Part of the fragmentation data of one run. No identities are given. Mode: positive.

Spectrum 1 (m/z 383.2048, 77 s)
143.106 (15), 183.065 (26), 183.098 (100), 184.103 (17), 195.044 (16), 203.053 (31), 209.075 (17), 211.094 (20), 212.102 (18), 213.038 (17), 221.075 (40), 223.091 (54), 224.096 (17), 225.109 (69), 239.034 (16), 299.061 (19), 303.114 (25), 347.078 (19), 357.056 (19), 376.217 (17), 381.138 (19), 383.205 (29)

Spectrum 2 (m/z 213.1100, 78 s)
89.059 (24), 97.066 (32), 121.100 (23), 125.986 (24), 136.049 (29), 144.960 (26), 146.045 (25), 151.075 (38), 153.087 (24), 158.086 (22), 159.045 (25), 163.071 (22), 164.055 (22), 168.000 (25), 169.084 (35), 170.043 (26), 171.064 (25), 194.085 (27), 195.105 (31), 195.142 (22), 201.044 (24), 213.110 (100)

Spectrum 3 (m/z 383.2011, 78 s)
115.114 (17), 162.072 (19), 181.048 (17), 181.069 (18), 183.099 (100), 194.085 (20), 199.066 (16), 209.078 (32), 211.059 (20), 212.093 (17), 219.014 (22), 221.079 (20), 223.095 (55), 225.080 (18), 225.108 (40), 251.086 (18), 276.979 (22), 309.153 (18), 338.107 (20), 342.022 (17), 343.111 (18), 381.103 (23)

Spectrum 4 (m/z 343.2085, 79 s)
99.044 (5), 109.063 (6), 112.084 (6), 113.961 (6), 124.085 (6), 139.073 (7), 161.094 (6), 167.068 (6), 181.051 (6), 181.082 (11), 183.099 (100), 184.100 (13), 185.074 (9), 190.068 (6), 192.046 (7), 221.037 (5), 235.085 (8), 249.194 (5), 251.067 (7), 277.181 (7), 291.203 (6), 341.277 (6)

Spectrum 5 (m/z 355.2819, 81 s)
107.088 (32), 149.133 (30), 174.031 (28), 181.085 (28), 183.099 (100), 195.061 (46), 195.119 (29), 196.098 (29), 197.076 (29), 211.090 (27), 214.049 (29), 219.055 (27), 226.132 (27), 237.157 (28), 241.042 (32), 241.104 (29), 244.123 (32), 269.148 (33), 272.108 (29), 276.107 (41), 337.285 (32), 355.283 (85)

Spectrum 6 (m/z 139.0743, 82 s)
79.019 (39), 79.055 (29), 80.943 (85), 85.065 (47), 97.961 (39), 97.989 (44), 98.065 (43), 98.949 (30), 108.958 (30), 111.047 (39), 114.090 (36), 116.967 (83), 118.046 (48), 120.087 (33), 121.030 (70), 121.100 (29), 121.970 (30), 126.960 (40), 127.057 (47), 128.020 (38), 136.957 (39), 139.075 (100)

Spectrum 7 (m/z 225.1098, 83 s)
100.036 (19), 109.026 (21), 111.078 (20), 135.084 (23), 141.955 (22), 147.084 (21), 151.069 (21), 155.068 (33), 159.965 (18), 163.094 (20), 169.087 (19), 178.083 (20), 179.026 (21), 182.982 (18), 189.082 (22), 192.093 (29), 206.040 (19), 207.134 (59), 209.126 (19), 209.153 (35), 217.064 (23), 225.110 (100)

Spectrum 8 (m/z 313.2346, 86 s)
91.053 (23), 114.093 (39), 118.044 (19), 135.120 (21), 153.055 (20), 161.069 (22), 177.132 (20), 181.086 (37), 183.101 (100), 184.097 (18), 190.128 (19), 201.110 (19), 204.098 (28), 218.082 (19), 237.190 (18), 249.018 (19), 271.184 (19), 279.201 (20), 284.125 (20), 293.176 (26), 295.086 (20), 313.231 (100)

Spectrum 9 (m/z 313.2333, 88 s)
83.084 (32), 114.092 (46), 125.093 (24), 128.081 (25), 139.106 (26), 150.062 (27), 155.118 (25), 171.213 (24), 183.099 (46), 184.118 (26), 193.158 (26), 195.047 (26), 209.112 (28), 221.022 (24), 235.027 (30), 242.127 (30), 250.089 (30), 253.050 (29), 253.135 (31), 263.093 (33), 274.099 (33), 313.236 (100)

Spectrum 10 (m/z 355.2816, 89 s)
127.077 (24), 137.024 (25), 159.067 (26), 171.104 (25), 180.068 (25), 180.177 (28), 181.077 (38), 183.100 (84), 184.105 (28), 195.025 (27), 195.065 (41), 195.106 (26), 197.082 (39), 211.067 (34), 211.092 (24), 223.124 (25), 254.072 (38), 291.060 (24), 298.044 (41), 310.244 (26), 339.164 (26), 355.281 (100)

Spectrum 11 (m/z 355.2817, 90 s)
125.090 (17), 163.112 (18), 170.974 (17), 180.089 (19), 181.136 (20), 183.098 (40), 187.103 (22), 188.092 (18), 195.103 (17), 196.090 (19), 213.056 (21), 223.090 (17), 241.070 (19), 243.090 (20), 252.121 (19), 259.086 (19), 263.116 (16), 264.113 (16), 269.011 (20), 277.115 (21), 337.154 (21), 355.279 (100)

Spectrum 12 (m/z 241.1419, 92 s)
87.048 (22), 95.049 (39), 99.042 (23), 112.080 (26), 123.077 (24), 123.115 (23), 125.101 (25), 128.110 (25), 139.049 (23), 153.097 (27), 164.083 (31), 181.088 (23), 181.125 (24), 183.099 (100), 184.045 (24), 190.068 (23), 207.140 (40), 208.094 (27), 222.149 (37), 223.092 (39), 224.132 (33), 227.014 (29)

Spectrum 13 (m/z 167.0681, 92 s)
95.051 (72), 96.054 (54), 99.048 (76), 107.050 (53), 107.085 (68), 121.067 (51), 121.105 (48), 123.079 (58), 124.048 (54), 125.077 (100), 126.949 (49), 131.088 (48), 134.039 (69), 137.031 (61), 139.120 (69), 142.985 (50), 144.001 (63), 149.023 (50), 149.061 (67), 149.096 (83), 156.067 (65), 167.067 (55)

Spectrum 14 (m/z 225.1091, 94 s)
83.086 (13), 85.034 (11), 99.048 (13), 124.076 (13), 128.955 (11), 133.110 (13), 134.949 (11), 135.049 (16), 139.038 (11), 149.096 (28), 151.108 (14), 165.092 (12), 167.073 (12), 170.057 (11), 175.055 (12), 180.123 (12), 189.126 (12), 207.098 (22), 207.141 (14), 209.104 (12), 209.153 (31), 225.112 (100)

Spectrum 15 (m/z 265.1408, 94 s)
97.101 (21), 124.970 (20), 132.019 (21), 141.085 (27), 161.079 (22), 167.102 (19), 177.087 (20), 185.047 (21), 194.088 (20), 195.103 (21), 199.080 (19), 200.085 (25), 202.095 (21), 209.113 (20), 216.043 (20), 219.108 (19), 222.060 (21), 225.051 (20), 228.097 (22), 231.106 (26), 251.178 (23), 265.141 (100)

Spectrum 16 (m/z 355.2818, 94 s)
156.142 (14), 172.958 (14), 179.069 (20), 181.058 (19), 181.076 (18), 181.094 (20), 183.017 (22), 183.098 (100), 193.089 (16), 195.056 (30), 195.098 (27), 198.080 (16), 198.119 (16), 225.077 (16), 225.110 (20), 226.036 (15), 226.111 (14), 253.125 (20), 271.085 (15), 281.061 (15), 336.201 (16), 355.279 (51)

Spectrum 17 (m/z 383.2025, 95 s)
137.092 (22), 153.089 (26), 181.056 (24), 183.070 (22), 183.099 (82), 184.108 (28), 197.079 (39), 199.091 (50), 205.142 (22), 211.099 (31), 217.073 (25), 221.004 (24), 221.078 (33), 223.095 (100), 224.097 (32), 225.075 (41), 225.111 (47), 239.041 (27), 251.102 (22), 319.835 (24), 381.200 (33), 381.336 (26)

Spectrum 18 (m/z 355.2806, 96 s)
114.093 (28), 163.074 (32), 181.087 (28), 182.061 (33), 183.100 (100), 184.105 (31), 188.086 (35), 195.069 (48), 199.097 (32), 206.080 (32), 207.063 (33), 207.143 (29), 209.070 (32), 223.099 (31), 229.119 (32), 281.134 (30), 288.103 (39), 311.089 (35), 313.312 (33), 319.199 (32), 345.081 (31), 355.284 (75)

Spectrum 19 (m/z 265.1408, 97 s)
95.079 (32), 121.068 (30), 127.079 (40), 157.045 (40), 161.004 (38), 162.110 (31), 163.107 (33), 171.085 (33), 177.089 (36), 177.126 (30), 179.077 (55), 180.094 (32), 188.102 (35), 195.078 (37), 209.053 (32), 217.053 (45), 226.009 (32), 239.040 (32), 249.148 (37), 258.979 (44), 261.046 (38), 265.144 (100)

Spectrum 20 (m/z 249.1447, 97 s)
81.068 (45), 83.046 (50), 95.082 (40), 110.102 (40), 114.092 (54), 123.044 (46), 133.100 (47), 134.099 (43), 157.035 (60), 167.002 (43), 171.062 (43), 189.071 (93), 197.048 (46), 197.127 (45), 203.976 (57), 205.044 (42), 216.064 (47), 223.045 (54), 231.073 (47), 232.077 (40), 233.108 (43), 249.145 (100)

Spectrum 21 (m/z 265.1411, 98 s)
94.075 (38), 111.080 (32), 123.115 (36), 142.992 (33), 151.111 (41), 155.115 (31), 165.070 (35), 170.057 (32), 179.088 (72), 186.087 (35), 192.093 (42), 195.094 (33), 197.051 (35), 197.121 (31), 201.096 (32), 208.122 (33), 223.042 (32), 231.136 (36), 244.104 (36), 246.084 (33), 249.146 (47), 265.140 (100)

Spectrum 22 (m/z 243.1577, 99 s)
95.049 (25), 95.084 (25), 101.059 (24), 119.089 (25), 121.070 (22), 125.095 (23), 128.962 (33), 130.988 (27), 143.085 (25), 151.071 (23), 153.089 (29), 163.104 (23), 181.021 (25), 182.063 (25), 183.062 (24), 183.099 (100), 183.144 (24), 201.138 (24), 203.026 (25), 223.086 (26), 225.148 (45), 227.128 (22)

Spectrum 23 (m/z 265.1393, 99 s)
83.060 (15), 97.103 (15), 109.063 (18), 125.133 (15), 149.094 (19), 152.048 (14), 159.117 (16), 172.093 (16), 173.101 (16), 180.090 (16), 181.053 (20), 182.087 (19), 187.008 (15), 197.079 (19), 202.084 (15), 219.101 (15), 221.090 (16), 242.023 (20), 249.055 (16), 249.146 (15), 263.077 (23), 265.141 (100)

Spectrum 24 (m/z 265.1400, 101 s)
97.109 (27), 111.049 (22), 117.057 (24), 137.096 (22), 142.989 (22), 146.039 (24), 168.067 (25), 173.101 (21), 209.116 (27), 217.070 (21), 223.066 (33), 223.097 (48), 227.065 (25), 235.052 (24), 241.053 (23), 245.227 (24), 247.042 (23), 249.030 (23), 249.142 (36), 263.138 (21), 263.232 (24), 265.143 (100)

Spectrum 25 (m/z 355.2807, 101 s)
150.144 (26), 167.071 (24), 177.110 (19), 183.099 (100), 184.103 (25), 188.121 (21), 193.082 (19), 195.060 (35), 195.102 (38), 199.021 (20), 199.094 (26), 200.088 (23), 209.084 (18), 223.099 (22), 225.106 (18), 227.125 (20), 231.097 (20), 233.062 (20), 254.126 (22), 300.831 (19), 353.118 (20), 355.279 (77)

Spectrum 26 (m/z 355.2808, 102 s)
128.128 (29), 139.077 (24), 157.088 (26), 181.082 (48), 182.090 (26), 183.099 (46), 185.077 (19), 190.068 (19), 193.084 (20), 195.063 (56), 197.079 (37), 197.115 (21), 208.992 (20), 217.029 (20), 223.090 (21), 241.144 (21), 264.168 (20), 268.086 (28), 274.998 (21), 280.135 (26), 345.222 (21), 355.280 (100)

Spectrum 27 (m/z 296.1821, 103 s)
99.086 (30), 109.063 (23), 114.090 (29), 133.088 (37), 168.069 (23), 169.055 (23), 172.072 (28), 172.104 (26), 175.111 (23), 183.062 (22), 183.098 (100), 183.145 (22), 184.107 (26), 191.023 (29), 221.226 (23), 237.101 (22), 239.237 (40), 255.090 (25), 257.246 (51), 275.004 (32), 277.092 (23), 294.277 (23)

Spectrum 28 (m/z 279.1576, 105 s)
149.023 (100), 149.094 (41), 150.026 (33), 171.052 (33), 181.048 (33), 192.145 (33), 194.088 (47), 196.979 (46), 197.082 (33), 199.077 (47), 201.099 (45), 205.088 (55), 205.185 (41), 211.064 (40), 215.141 (35), 219.152 (34), 221.113 (49), 224.103 (33), 239.037 (44), 240.108 (38), 260.151 (36), 279.156 (62)

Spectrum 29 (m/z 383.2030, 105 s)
143.104 (20), 157.053 (21), 170.099 (18), 181.088 (20), 183.098 (79), 184.083 (22), 195.100 (20), 199.060 (41), 207.174 (21), 214.107 (25), 221.084 (23), 223.066 (20), 223.092 (89), 224.088 (22), 225.112 (100), 251.149 (24), 260.112 (19), 272.127 (22), 281.074 (19), 331.212 (21), 367.084 (19), 381.102 (20)

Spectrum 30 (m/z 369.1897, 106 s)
135.049 (20), 177.068 (28), 180.091 (26), 181.081 (19), 183.099 (73), 186.082 (28), 193.081 (22), 199.060 (24), 200.085 (25), 207.062 (55), 209.076 (90), 209.112 (25), 211.093 (100), 213.090 (26), 221.107 (20), 222.004 (31), 225.108 (23), 247.086 (22), 264.003 (21), 302.101 (24), 326.008 (29), 333.128 (21)

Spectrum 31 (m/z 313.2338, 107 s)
149.026 (22), 153.116 (22), 157.081 (22), 169.974 (25), 177.126 (21), 183.098 (48), 196.051 (26), 196.084 (24), 197.054 (21), 205.025 (22), 217.032 (29), 230.004 (21), 250.101 (27), 255.170 (24), 259.087 (21), 267.055 (24), 269.066 (21), 270.879 (22), 292.051 (21), 295.187 (31), 311.141 (21), 313.235 (100)

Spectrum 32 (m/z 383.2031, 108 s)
123.099 (13), 143.101 (17), 154.952 (13), 181.086 (41), 183.098 (85), 183.136 (15), 185.107 (14), 195.063 (16), 199.089 (15), 212.095 (21), 213.120 (14), 221.076 (23), 223.094 (100), 225.107 (67), 226.114 (18), 259.043 (14), 261.062 (14), 307.122 (16), 320.244 (13), 341.328 (18), 367.145 (20), 381.181 (16)

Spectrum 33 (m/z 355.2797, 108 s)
86.056 (27), 97.052 (23), 137.094 (24), 165.093 (29), 167.040 (29), 175.029 (24), 181.087 (26), 183.098 (100), 184.101 (26), 185.123 (31), 192.151 (26), 195.064 (28), 197.081 (42), 200.015 (24), 214.105 (34), 215.095 (28), 223.042 (25), 225.107 (24), 227.128 (24), 241.138 (25), 249.071 (26), 272.095 (35)

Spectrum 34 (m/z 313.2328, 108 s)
110.062 (39), 154.003 (30), 155.143 (42), 165.091 (41), 167.074 (51), 167.105 (32), 175.071 (37), 183.102 (45), 186.997 (38), 206.063 (34), 215.069 (35), 231.109 (33), 237.083 (41), 245.040 (36), 253.252 (30), 275.034 (30), 297.152 (34), 299.109 (37), 309.957 (30), 311.138 (34), 311.717 (44), 313.233 (100)

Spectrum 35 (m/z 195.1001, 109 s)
99.044 (48), 114.124 (44), 125.066 (47), 125.095 (48), 136.072 (42), 151.059 (40), 153.094 (52), 154.119 (55), 154.989 (43), 155.110 (39), 157.013 (45), 158.051 (51), 159.050 (58), 167.066 (39), 168.100 (59), 170.979 (45), 177.095 (61), 177.132 (55), 179.045 (41), 179.104 (66), 180.038 (40), 195.097 (100)

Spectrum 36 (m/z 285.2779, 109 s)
83.048 (25), 100.072 (26), 103.079 (27), 121.063 (29), 141.092 (29), 161.014 (29), 177.171 (29), 189.080 (28), 198.082 (27), 205.082 (32), 206.066 (29), 216.210 (29), 224.151 (25), 228.079 (29), 233.118 (26), 240.216 (24), 251.127 (31), 264.090 (26), 265.174 (26), 265.258 (26), 267.198 (26), 285.276 (100)

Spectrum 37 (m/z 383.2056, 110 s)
115.044 (16), 125.059 (14), 143.107 (19), 150.974 (13), 170.039 (13), 181.088 (15), 183.099 (96), 191.094 (18), 200.085 (15), 210.080 (16), 211.029 (13), 214.107 (16), 223.094 (100), 225.072 (32), 225.107 (61), 226.112 (18), 234.081 (13), 239.096 (16), 274.981 (13), 337.135 (13), 342.320 (15), 367.114 (16)

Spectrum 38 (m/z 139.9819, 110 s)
81.068 (24), 82.025 (35), 91.053 (26), 93.024 (47), 95.083 (51), 97.068 (40), 98.956 (25), 107.005 (31), 109.041 (38), 111.045 (28), 113.093 (53), 113.967 (30), 114.978 (20), 116.029 (38), 116.966 (34), 118.045 (31), 123.077 (39), 124.087 (23), 126.040 (43), 129.892 (10), 130.000 (11), 139.981 (100)

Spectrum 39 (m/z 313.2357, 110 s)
95.045 (17), 114.092 (18), 114.124 (18), 124.114 (21), 145.107 (18), 153.057 (17), 163.104 (26), 183.100 (25), 186.071 (17), 189.110 (17), 193.056 (19), 206.068 (18), 220.095 (17), 221.110 (17), 253.015 (22), 259.017 (16), 263.180 (17), 271.125 (17), 279.021 (17), 311.180 (18), 311.660 (20), 313.232 (100)

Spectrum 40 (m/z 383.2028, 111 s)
98.059 (18), 99.042 (15), 143.109 (14), 162.078 (16), 165.144 (15), 183.098 (100), 184.100 (30), 184.143 (14), 185.110 (14), 187.980 (19), 195.097 (17), 209.082 (15), 212.092 (18), 223.092 (63), 224.102 (14), 225.112 (71), 227.047 (16), 228.100 (17), 239.086 (15), 240.040 (21), 243.090 (16), 265.148 (20)

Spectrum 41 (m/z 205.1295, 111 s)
93.073 (52), 123.082 (45), 123.115 (48), 125.057 (53), 125.102 (60), 126.048 (43), 137.029 (60), 141.095 (43), 141.870 (40), 142.092 (38), 158.073 (44), 159.105 (45), 169.085 (47), 169.125 (77), 170.122 (43), 176.087 (46), 177.066 (53), 182.071 (100), 183.108 (45), 184.029 (43), 187.096 (67), 195.092 (61)

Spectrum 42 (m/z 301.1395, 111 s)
99.044 (32), 121.063 (30), 130.087 (30), 142.007 (28), 153.097 (29), 165.129 (30), 183.117 (34), 185.088 (40), 194.088 (31), 199.097 (29), 217.021 (30), 217.050 (36), 225.104 (30), 228.921 (29), 248.955 (28), 258.250 (33), 259.017 (30), 265.171 (31), 269.073 (29), 274.082 (30), 285.155 (34), 301.142 (100)

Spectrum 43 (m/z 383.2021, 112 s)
154.097 (12), 158.048 (16), 181.080 (19), 182.990 (18), 183.098 (55), 184.101 (14), 198.096 (16), 209.033 (15), 216.862 (15), 223.094 (69), 223.118 (19), 225.110 (100), 226.111 (12), 227.106 (16), 235.098 (14), 240.086 (14), 254.094 (26), 259.094 (13), 267.110 (18), 268.170 (14), 317.195 (14), 367.195 (13)

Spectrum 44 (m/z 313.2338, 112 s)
93.071 (21), 99.042 (23), 114.105 (25), 125.095 (19), 166.055 (24), 171.099 (21), 173.096 (21), 183.098 (41), 184.108 (23), 187.149 (19), 191.103 (20), 193.094 (26), 204.096 (19), 210.086 (24), 213.015 (22), 228.139 (19), 237.092 (23), 271.073 (25), 274.102 (27), 277.201 (22), 285.074 (19), 313.235 (100)

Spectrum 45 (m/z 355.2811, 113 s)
155.066 (16), 182.087 (21), 183.102 (87), 186.071 (18), 193.084 (16), 195.061 (34), 195.099 (37), 197.076 (19), 197.115 (16), 199.139 (19), 208.085 (20), 209.116 (16), 224.097 (23), 233.054 (16), 238.107 (18), 239.034 (18), 242.114 (19), 265.044 (18), 275.163 (20), 302.170 (16), 353.122 (18), 355.281 (100)

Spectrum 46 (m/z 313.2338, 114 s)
114.089 (40), 149.023 (43), 178.032 (58), 178.062 (48), 183.101 (68), 189.093 (55), 197.194 (42), 199.091 (42), 235.116 (45), 236.101 (37), 242.158 (39), 251.111 (35), 253.106 (41), 254.116 (38), 256.260 (40), 261.027 (42), 276.159 (41), 277.211 (38), 287.149 (45), 294.168 (51), 297.166 (35), 313.235 (100)

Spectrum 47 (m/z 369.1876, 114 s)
176.080 (17), 180.091 (17), 183.097 (100), 191.084 (15), 191.144 (16), 195.100 (15), 197.076 (34), 199.059 (19), 209.113 (41), 211.093 (18), 222.120 (18), 225.118 (17), 230.083 (17), 234.053 (18), 241.150 (17), 247.086 (17), 259.084 (15), 263.061 (18), 278.988 (18), 293.204 (15), 339.157 (18), 367.222 (15)

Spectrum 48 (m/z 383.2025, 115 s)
133.106 (19), 160.134 (14), 168.072 (12), 179.034 (14), 181.021 (15), 181.057 (17), 181.079 (14), 183.098 (45), 184.104 (22), 194.101 (17), 206.068 (19), 206.091 (17), 211.026 (15), 211.096 (32), 221.078 (26), 222.111 (15), 223.094 (100), 223.155 (13), 224.093 (18), 225.110 (42), 226.112 (18), 252.120 (14)

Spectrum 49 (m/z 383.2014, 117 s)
121.002 (16), 132.957 (19), 139.106 (12), 143.106 (12), 167.943 (16), 181.084 (37), 183.098 (100), 184.099 (14), 195.053 (12), 203.089 (16), 221.076 (28), 223.093 (62), 224.102 (28), 224.132 (25), 225.107 (44), 235.000 (12), 260.071 (13), 268.070 (12), 318.095 (16), 318.155 (11), 321.217 (12), 383.201 (13)

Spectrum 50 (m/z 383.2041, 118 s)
129.055 (17), 150.062 (14), 154.127 (19), 181.086 (17), 183.100 (100), 195.100 (15), 209.080 (16), 213.094 (17), 221.078 (31), 223.093 (82), 224.098 (39), 225.039 (14), 225.110 (84), 226.108 (29), 235.086 (14), 257.066 (16), 272.167 (16), 303.118 (15), 304.102 (18), 321.101 (17), 364.188 (19), 381.193 (16)

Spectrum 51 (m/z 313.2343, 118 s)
99.078 (20), 110.104 (15), 114.088 (20), 130.093 (15), 137.097 (16), 141.090 (18), 149.099 (14), 153.072 (15), 153.089 (17), 156.065 (15), 183.098 (40), 212.114 (18), 212.218 (18), 221.117 (15), 224.208 (16), 228.130 (22), 243.087 (17), 262.037 (15), 267.028 (16), 277.218 (16), 311.313 (15), 313.233 (100)

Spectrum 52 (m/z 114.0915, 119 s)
85.062 (4), 114.091 (100)

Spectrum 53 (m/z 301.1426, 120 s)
107.088 (34), 119.085 (36), 125.097 (31), 127.073 (33), 137.061 (39), 143.108 (39), 151.116 (35), 167.107 (31), 172.070 (34), 181.120 (31), 185.080 (53), 187.073 (31), 209.887 (38), 216.099 (35), 222.111 (54), 229.128 (32), 236.141 (34), 249.106 (36), 251.105 (32), 277.090 (33), 299.143 (63), 301.144 (100)

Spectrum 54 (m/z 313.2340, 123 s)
114.097 (22), 127.074 (27), 130.997 (26), 137.097 (26), 165.098 (27), 175.077 (33), 191.023 (22), 197.118 (25), 199.102 (31), 201.071 (22), 208.105 (25), 215.127 (27), 229.092 (29), 247.108 (24), 249.106 (24), 275.136 (23), 287.092 (25), 295.198 (24), 301.241 (24), 311.144 (45), 311.218 (26), 313.233 (100)

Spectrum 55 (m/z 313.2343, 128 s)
141.084 (25), 149.021 (29), 149.057 (33), 165.092 (31), 173.091 (27), 175.108 (27), 179.074 (27), 183.101 (27), 183.159 (45), 186.076 (35), 201.118 (30), 225.149 (29), 231.067 (30), 234.108 (30), 246.018 (26), 273.066 (28), 295.079 (26), 296.978 (27), 299.112 (30), 311.074 (30), 311.157 (43), 313.232 (100)

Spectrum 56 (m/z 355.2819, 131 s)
85.029 (45), 97.066 (43), 156.143 (45), 157.092 (53), 181.082 (83), 183.099 (95), 184.116 (42), 193.075 (43), 194.093 (51), 195.063 (57), 197.078 (59), 221.075 (38), 223.094 (48), 224.091 (49), 248.121 (45), 263.035 (40), 263.109 (40), 264.039 (39), 266.122 (47), 269.154 (41), 276.103 (39), 355.284 (100)

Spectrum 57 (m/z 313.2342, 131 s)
91.058 (34), 95.055 (20), 107.090 (17), 149.021 (19), 157.088 (18), 182.085 (18), 184.072 (20), 185.147 (17), 189.074 (21), 209.024 (19), 209.126 (28), 221.098 (21), 231.115 (28), 233.093 (18), 236.077 (25), 251.093 (17), 259.091 (22), 274.079 (19), 275.209 (21), 279.136 (20), 293.201 (19), 313.234 (100)

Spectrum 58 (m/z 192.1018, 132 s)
87.042 (10), 99.046 (9), 105.977 (9), 107.081 (8), 111.047 (9), 116.966 (9), 129.064 (7), 144.957 (10), 150.062 (8), 157.087 (8), 159.041 (12), 160.059 (8), 165.093 (16), 167.977 (11), 168.975 (14), 170.051 (7), 171.062 (9), 172.007 (8), 172.078 (11), 173.091 (9), 182.079 (10), 192.104 (100)

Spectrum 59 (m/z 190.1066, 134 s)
87.044 (78), 113.059 (45), 116.964 (50), 125.095 (49), 130.084 (74), 131.088 (75), 138.022 (49), 139.989 (53), 146.049 (50), 148.098 (57), 149.968 (68), 150.020 (54), 151.040 (43), 155.068 (41), 155.107 (47), 166.982 (47), 167.053 (44), 167.977 (76), 171.124 (43), 173.138 (49), 185.039 (43), 190.103 (100)

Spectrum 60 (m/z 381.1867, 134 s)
149.101 (14), 180.083 (15), 181.084 (36), 183.097 (41), 193.052 (23), 199.026 (14), 208.074 (21), 208.108 (16), 209.077 (32), 213.035 (15), 221.078 (27), 221.116 (18), 223.092 (100), 224.097 (15), 225.110 (73), 230.116 (22), 235.107 (16), 306.161 (17), 321.169 (15), 329.127 (14), 363.300 (15), 365.231 (20)

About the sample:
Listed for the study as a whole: Homo sapiens, environmental samples
Mass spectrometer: maXis
Preparation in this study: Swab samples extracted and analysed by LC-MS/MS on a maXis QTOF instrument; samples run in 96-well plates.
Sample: material: house wall surface
Title: Amazon skin and environmental samples
